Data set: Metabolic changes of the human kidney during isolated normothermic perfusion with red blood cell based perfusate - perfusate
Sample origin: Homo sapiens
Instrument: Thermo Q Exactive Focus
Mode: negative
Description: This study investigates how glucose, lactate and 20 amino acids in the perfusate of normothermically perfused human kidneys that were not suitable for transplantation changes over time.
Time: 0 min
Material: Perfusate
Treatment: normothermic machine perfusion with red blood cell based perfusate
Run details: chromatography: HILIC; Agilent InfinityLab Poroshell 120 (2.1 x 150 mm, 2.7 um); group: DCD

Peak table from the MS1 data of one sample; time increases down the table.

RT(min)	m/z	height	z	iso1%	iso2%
12.20	312.868	1.4e5	-	-	-
12.20	604.794	8.2e4	-	-	-
12.20	816.712	5.7e4	-	-	-
12.20	123.989	4.8e4	-	-	-
12.20	236.971	4.2e4	-	-	-
12.20	157.035	4.2e4	-	-	-
12.20	346.856	1.2e5	-	-	-
12.20	194.946	1.1e5	-	-	-
12.20	342.316	9.3e4	-	-	-
12.20	410.845	7.8e4	-	-	-
12.20	296.873	7.2e4	-	-	-
12.20	157.044	7.2e4	-	-	-
12.20	111.020	4.8e4	-	-	-
12.20	125.900	4.6e4	-	-	-
12.20	446.822	3.6e4	-	-	-
12.20	288.083	3.4e4	-	-	-
12.20	169.086	3.3e4	-	-	-
12.21	408.866	1.7e5	-	-	-
12.21	281.248	4.7e4	-	-	-
12.21	347.002	3.8e4	-	-	-
12.21	143.035	3.3e4	-	-	-
12.22	115.007	2.5e5	-	-	-
12.22	466.787	9.3e4	-	-	-
12.22	175.008	8.2e4	-	-	-
12.22	186.077	6.3e4	-	-	-
12.22	172.958	6.0e4	-	-	-
12.22	678.706	5.2e4	-	-	-
12.22	430.298	4.5e4	-	-	-
12.22	354.924	4.1e4	-	-	-
12.22	119.976	3.5e4	-	-	-
12.22	196.895	7.3e4	-	-	-
12.22	168.050	7.3e4	-	-	-
12.22	236.861	4.3e4	-	-	-
12.22	144.973	4.2e4	-	-	-
12.22	341.318	3.5e4	-	-	-
12.23	158.995	2.6e5	-	-	-
12.23	562.764	5.4e4	-	-	-
12.23	139.000	4.7e4	-	-	-
12.23	311.893	1.0e5	-	-	-
12.23	194.410	8.6e4	-	-	-
12.23	212.829	4.5e4	-	-	-
12.23	311.352	4.3e4	-	-	-
12.23	149.108	4.0e4	-	-	-
12.24	171.139	1.1e5	-	-	-
12.24	160.968	5.9e4	-	-	-
12.24	430.832	5.2e4	-	-	-
12.24	147.066	4.3e4	-	-	-
12.24	465.068	3.5e4	-	-	-
12.25	182.093	5.9e4	-	-	-
12.25	597.974	5.7e4	-	-	-
12.25	159.893	5.3e4	-	-	-
12.25	185.941	4.2e4	-	-	-
12.25	219.175	4.0e4	-	-	-
12.25	393.857	3.3e4	-	-	-
12.25	212.957	1.5e5	-	-	-
12.25	157.043	8.4e4	-	-	-
12.25	196.926	7.8e4	-	-	-
12.25	179.056	4.0e4	-	-	-
12.25	560.776	3.7e4	-	-	-
12.26	139.975	1.5e5	-	-	-
12.26	256.966	6.1e4	-	-	-
12.26	96.977	3.7e4	-	-	-
12.26	140.011	1.1e5	-	-	-
12.26	116.959	8.0e4	-	-	-
12.26	172.958	6.3e4	-	-	-
12.26	111.947	5.1e4	-	-	-
12.26	135.045	3.4e4	-	-	-
12.27	115.007	2.9e5	-	-	-
12.27	445.079	9.6e4	-	-	-
12.27	446.073	8.6e4	-	-	-
12.27	187.107	6.1e4	-	-	-
12.27	95.986	4.8e4	-	-	-
12.27	156.012	4.8e4	-	-	-
12.27	125.900	4.4e4	-	-	-
12.27	350.746	3.8e4	-	-	-
12.27	221.104	3.7e4	-	-	-
12.27	290.934	5.5e4	-	-	-
12.27	255.971	4.3e4	-	-	-
12.27	315.254	3.9e4	-	-	-
12.28	160.949	1.4e5	-	-	-
12.28	182.093	7.0e4	-	-	-
12.28	160.968	5.7e4	-	-	-
12.28	258.944	4.6e4	-	-	-
12.28	482.032	4.5e4	-	-	-
12.28	406.876	4.0e4	-	-	-
12.28	542.053	3.4e4	-	-	-
12.28	250.868	1.5e5	-	-	-
12.28	537.954	4.0e4	-	-	-
12.29	139.994	8.4e4	-	-	-
12.29	187.107	7.7e4	-	-	-
12.29	264.961	6.8e4	-	-	-
12.29	394.837	3.3e4	-	-	-
12.29	192.957	2.7e5	-	-	-
12.29	212.996	4.2e4	-	-	-
12.29	154.966	3.7e4	-	-	-
12.30	274.931	2.4e5	-	-	-
12.30	384.055	2.1e5	1	19	15
12.30	386.034	5.9e4	-	-	-
12.30	272.063	5.3e4	-	-	-
12.30	455.080	4.6e4	-	-	-
12.31	115.007	2.5e5	-	-	-
12.31	546.790	4.7e4	-	-	-
12.32	174.012	7.4e4	-	-	-
12.32	140.012	6.5e4	-	-	-
12.32	207.014	4.8e4	-	-	-
12.32	125.900	4.7e4	-	-	-
12.32	144.975	4.5e4	-	-	-
12.32	154.062	4.0e4	-	-	-
12.32	93.981	3.3e4	-	-	-
12.32	265.147	3.7e4	-	-	-
12.32	172.088	3.7e4	-	-	-
12.33	624.776	1.0e5	-	-	-
12.33	254.371	4.6e4	-	-	-
12.33	202.035	4.2e4	-	-	-
12.33	228.004	3.8e4	-	-	-
12.33	122.025	3.3e4	-	-	-
12.33	412.856	1.2e5	-	-	-
12.33	117.019	1.0e5	-	-	-
12.33	156.894	7.9e4	-	-	-
12.33	129.092	6.7e4	-	-	-
12.33	662.731	4.3e4	-	-	-
12.33	327.839	4.0e4	-	-	-
12.33	697.941	3.6e4	-	-	-
12.33	88.012	3.5e4	-	-	-
12.34	586.822	2.4e5	-	-	-
12.34	149.009	9.3e4	-	-	-
12.34	236.918	8.5e4	-	-	-
12.34	209.030	6.4e4	-	-	-
12.34	450.812	5.8e4	-	-	-
12.34	158.046	5.5e4	-	-	-
12.34	334.850	4.7e4	-	-	-
12.34	141.060	1.3e5	-	-	-
12.34	168.050	8.3e4	-	-	-
12.34	205.071	3.7e4	-	-	-
12.35	392.892	2.9e5	-	-	-
12.35	234.894	2.4e5	-	-	-
12.35	332.871	2.2e5	-	-	-
12.35	295.919	1.8e5	1	15	-
12.35	294.960	1.7e5	-	-	-
12.35	289.075	1.5e5	-	-	-
12.35	287.397	9.3e4	-	-	-
12.35	190.035	7.3e4	-	-	-
12.35	290.861	5.5e4	-	-	-
12.35	214.939	4.2e4	-	-	-
12.35	130.060	3.6e4	-	-	-
12.36	115.007	2.6e5	-	-	-
12.36	315.041	2.2e5	-	-	-
12.36	177.040	1.6e5	-	-	-
12.36	205.035	1.5e5	-	-	-
12.36	157.050	1.5e5	-	-	-
12.36	163.024	1.4e5	-	-	-
12.36	252.905	1.4e5	-	-	-
12.36	646.758	5.5e4	-	-	-
12.36	220.887	5.2e4	-	-	-
12.36	248.973	4.6e4	-	-	-
12.36	161.108	4.1e4	-	-	-
12.36	161.045	2.4e5	-	-	-
12.36	247.990	1.0e5	-	-	-
12.36	157.044	6.5e4	-	-	-
12.36	274.960	5.5e4	-	-	-
12.36	521.980	5.1e4	-	-	-
12.36	311.168	3.7e4	-	-	-
12.37	296.894	1.5e5	-	-	-
12.37	330.882	1.5e5	-	-	-
12.37	162.041	1.4e5	-	-	-
12.37	241.012	1.2e5	-	-	-
12.37	189.077	8.4e4	-	-	-
12.37	180.952	7.4e4	-	-	-
12.37	668.739	6.0e4	-	-	-
12.37	138.020	5.6e4	-	-	-
12.37	245.015	4.1e4	-	-	-
12.37	605.956	3.7e4	-	-	-
12.37	334.869	3.6e4	-	-	-
12.37	336.970	1.9e5	-	-	-
12.37	162.041	1.3e5	-	-	-
12.37	280.899	1.1e5	-	-	-
12.37	630.784	1.1e5	-	-	-
12.37	530.816	1.1e5	-	-	-
12.37	466.058	1.0e5	-	-	-
12.37	360.932	8.9e4	-	-	-
12.37	582.000	7.3e4	-	-	-
12.37	528.828	6.4e4	-	-	-
12.37	184.994	5.0e4	-	-	-
12.38	318.876	1.4e5	-	-	-
12.38	474.896	1.2e5	-	-	-
12.38	229.119	1.0e5	-	-	-
12.38	418.973	7.8e4	-	-	-
12.38	132.030	6.3e4	-	-	-
12.38	343.820	4.9e4	-	-	-
12.38	134.865	4.9e4	-	-	-
12.38	122.033	4.2e4	-	-	-
12.38	552.798	3.8e4	-	-	-
12.38	570.848	2.6e5	-	-	-
12.38	274.887	2.5e5	-	-	-
12.38	608.803	1.3e5	-	-	-
12.38	414.874	1.3e5	-	-	-
12.38	356.889	1.1e5	-	-	-
12.38	400.879	8.5e4	-	-	-
12.38	116.035	5.5e4	-	-	-
12.38	135.030	5.2e4	-	-	-
12.38	440.827	5.1e4	-	-	-
12.38	179.056	4.9e4	-	-	-
12.38	288.082	4.2e4	-	-	-
12.38	131.035	4.1e4	-	-	-
12.39	286.916	8.4e4	-	-	-
12.39	264.933	5.3e4	-	-	-
12.39	240.992	1.5e5	-	-	-
12.39	240.973	1.3e5	-	-	-
12.39	374.906	1.3e5	-	-	-
12.39	204.913	9.1e4	-	-	-
12.39	82.003	8.8e4	-	-	-
12.39	198.981	6.8e4	-	-	-
12.39	280.984	6.4e4	-	-	-
12.39	340.858	6.3e4	-	-	-
12.39	361.992	5.4e4	-	-	-
12.39	318.921	3.6e4	-	-	-
12.39	264.970	3.5e4	-	-	-
12.40	378.897	1.7e5	-	-	-
12.40	424.853	1.1e5	-	-	-
12.40	434.839	8.1e4	-	-	-
12.40	659.985	6.2e4	-	-	-
12.40	548.061	5.7e4	-	-	-
12.40	681.968	4.3e4	-	-	-
12.40	322.995	9.9e4	-	-	-
12.40	187.107	9.0e4	-	-	-
12.40	526.079	6.0e4	-	-	-
12.40	318.895	5.5e4	-	-	-
12.40	338.950	3.9e4	-	-	-
12.40	139.080	3.9e4	-	-	-
12.40	85.999	3.6e4	-	-	-
12.41	220.944	2.7e5	-	-	-
12.41	239.997	1.3e5	-	-	-
12.41	82.003	1.3e5	-	-	-
12.41	98.967	7.7e4	-	-	-
12.41	137.036	4.8e4	-	-	-
12.41	142.245	4.1e4	-	-	-
12.41	373.906	1.5e5	-	-	-
12.41	322.000	1.2e5	-	-	-
12.41	417.869	7.4e4	-	-	-
12.41	224.096	6.5e4	-	-	-
12.41	139.804	5.0e4	-	-	-
12.41	400.899	4.8e4	-	-	-
12.41	314.889	4.6e4	-	-	-
12.42	592.829	2.4e5	-	-	-
12.42	652.766	1.4e5	-	-	-
12.42	596.845	1.2e5	-	-	-
12.42	536.824	9.0e4	-	-	-
12.42	454.822	8.6e4	-	-	-
12.42	279.989	6.7e4	-	-	-
12.42	354.891	5.0e4	-	-	-
12.42	315.253	4.1e4	-	-	-
12.43	378.916	1.1e5	-	-	-
12.43	143.071	8.1e4	-	-	-
12.43	138.936	6.4e4	-	-	-
12.43	205.160	5.2e4	-	-	-
12.43	460.919	3.4e4	-	-	-
12.43	154.062	2.1e5	-	-	-
12.43	496.877	6.9e4	-	-	-
12.43	614.089	5.6e4	-	-	-
12.43	346.937	4.3e4	-	-	-
12.44	174.893	2.9e5	-	-	-
12.44	242.944	2.1e5	-	-	-
12.44	422.861	5.6e4	-	-	-
12.44	603.982	4.4e4	-	-	-
12.44	127.996	4.1e4	-	-	-
12.44	169.011	7.5e4	-	-	-
12.44	264.953	6.3e4	-	-	-
12.44	435.845	5.5e4	-	-	-
12.44	219.175	5.5e4	-	-	-
12.44	232.915	5.4e4	-	-	-
12.45	344.957	3.1e5	-	-	-
12.45	395.887	1.0e5	-	-	-
12.45	254.371	5.1e4	-	-	-
12.45	678.846	5.1e4	-	-	-
12.45	459.924	4.8e4	-	-	-
12.45	524.995	3.4e4	-	-	-
12.45	141.064	3.0e5	-	-	-
12.45	614.811	2.1e5	-	-	-
12.45	506.006	1.5e5	-	-	-
12.45	442.992	1.5e5	-	-	-
12.45	396.888	1.1e5	-	-	-
12.45	384.950	9.2e4	-	-	-
12.45	199.170	7.7e4	-	-	-
12.45	118.999	6.8e4	-	-	-
12.45	135.045	4.1e4	-	-	-
12.46	562.906	1.7e5	-	-	-
12.46	540.924	1.2e5	-	-	-
12.46	76.979	1.1e5	-	-	-
12.46	703.950	5.2e4	-	-	-
12.46	263.958	4.4e4	-	-	-
12.46	408.866	3.8e4	-	-	-
12.46	141.052	1.6e5	-	-	-
12.47	162.978	9.0e4	-	-	-
12.47	418.870	8.7e4	-	-	-
12.47	618.826	6.4e4	-	-	-
12.47	260.998	5.5e4	-	-	-
12.47	354.892	4.9e4	-	-	-
12.47	272.958	3.3e4	-	-	-
12.47	426.961	1.7e5	-	-	-
12.47	84.009	1.2e5	-	-	-
12.47	420.882	1.1e5	-	-	-
12.47	644.908	7.8e4	-	-	-
12.47	140.009	5.0e4	-	-	-
12.47	222.934	4.5e4	-	-	-
12.47	734.767	3.7e4	-	-	-
12.48	82.003	1.7e5	-	-	-
12.48	362.948	1.4e5	-	-	-
12.48	508.964	9.5e4	-	-	-
12.48	380.876	7.4e4	-	-	-
12.48	139.804	7.0e4	-	-	-
12.48	590.966	5.2e4	-	-	-
12.48	480.903	2.6e5	-	-	-
12.48	258.964	2.0e5	-	-	-
12.48	566.027	1.8e5	-	-	-
12.48	346.928	1.6e5	-	-	-
12.48	302.947	1.3e5	-	-	-
12.48	116.972	1.3e5	-	-	-
12.48	370.077	8.7e4	-	-	-
12.48	237.035	6.5e4	-	-	-
12.48	119.070	6.4e4	-	-	-
12.48	485.025	6.3e4	-	-	-
12.49	429.105	2.4e5	-	-	-
12.49	662.873	1.4e5	-	-	-
12.49	178.927	1.2e5	-	-	-
12.49	417.869	9.7e4	-	-	-
12.49	439.107	8.8e4	-	-	-
12.49	404.003	6.6e4	-	-	-
12.49	119.000	5.0e4	-	-	-
12.50	485.003	1.7e5	-	-	-
12.50	140.981	1.6e5	-	-	-
12.50	136.992	5.0e4	-	-	-
12.50	278.817	4.8e4	-	-	-
12.50	452.080	4.6e4	-	-	-
12.50	393.918	7.0e4	-	-	-
12.50	134.973	6.7e4	-	-	-
12.51	389.005	7.3e4	-	-	-
12.51	228.004	7.2e4	-	-	-
12.51	544.882	4.5e4	-	-	-
12.51	134.973	3.7e4	-	-	-
12.51	85.029	3.6e4	-	-	-
12.51	123.025	9.7e4	-	-	-
12.51	446.880	7.4e4	-	-	-
12.51	368.910	7.4e4	-	-	-
12.51	533.090	6.3e4	-	-	-
12.51	468.858	6.3e4	-	-	-
12.51	173.072	6.0e4	-	-	-
12.51	177.983	5.6e4	-	-	-
12.51	354.924	3.8e4	-	-	-
12.52	636.793	2.5e5	-	-	-
12.52	144.024	1.7e5	-	-	-
12.52	427.857	1.6e5	-	-	-
12.52	492.890	9.8e4	-	-	-
12.52	356.918	9.4e4	-	-	-
12.52	452.064	7.5e4	-	-	-
12.52	499.872	6.6e4	-	-	-
12.52	223.111	6.3e4	-	-	-
12.52	143.071	4.7e4	-	-	-
12.52	124.001	1.5e5	-	-	-
12.52	196.864	1.0e5	-	-	-
12.52	522.830	7.7e4	-	-	-
12.52	547.935	7.6e4	-	-	-
12.52	340.990	6.5e4	-	-	-
12.53	369.083	1.6e5	-	-	-
12.53	430.098	1.2e5	-	-	-
12.53	157.087	1.1e5	-	-	-
12.53	194.410	8.1e4	-	-	-
12.53	478.840	7.1e4	-	-	-
12.53	222.930	6.9e4	-	-	-
12.53	101.061	6.5e4	-	-	-
12.53	462.879	6.5e4	-	-	-
12.53	725.930	5.5e4	-	-	-
12.53	248.986	2.2e5	-	-	-
12.53	143.023	2.1e5	-	-	-
12.53	306.902	1.8e5	-	-	-
12.53	588.008	1.7e5	-	-	-
12.53	245.015	5.6e4	-	-	-
12.53	113.993	5.2e4	-	-	-
12.53	127.996	5.1e4	-	-	-
12.54	451.087	1.4e5	-	-	-
12.54	460.830	9.2e4	-	-	-
12.54	500.874	8.5e4	-	-	-
12.54	650.916	8.5e4	-	-	-
12.54	302.927	7.6e4	-	-	-
12.54	548.911	6.1e4	-	-	-
12.54	503.881	5.9e4	-	-	-
12.54	624.834	5.5e4	-	-	-
12.54	418.892	4.9e4	-	-	-
12.54	118.927	1.3e5	-	-	-
12.54	265.016	1.1e5	-	-	-
12.54	493.993	1.0e5	-	-	-
12.54	164.011	9.8e4	-	-	-
12.54	144.111	9.0e4	-	-	-
12.54	525.953	8.6e4	-	-	-
12.54	192.911	8.4e4	-	-	-
12.54	384.930	8.2e4	-	-	-
12.55	119.069	5.6e4	-	-	-
12.55	133.014	5.2e4	-	-	-
12.55	74.033	4.3e4	-	-	-
12.55	111.020	3.6e4	-	-	-
12.56	174.897	2.1e5	-	-	-
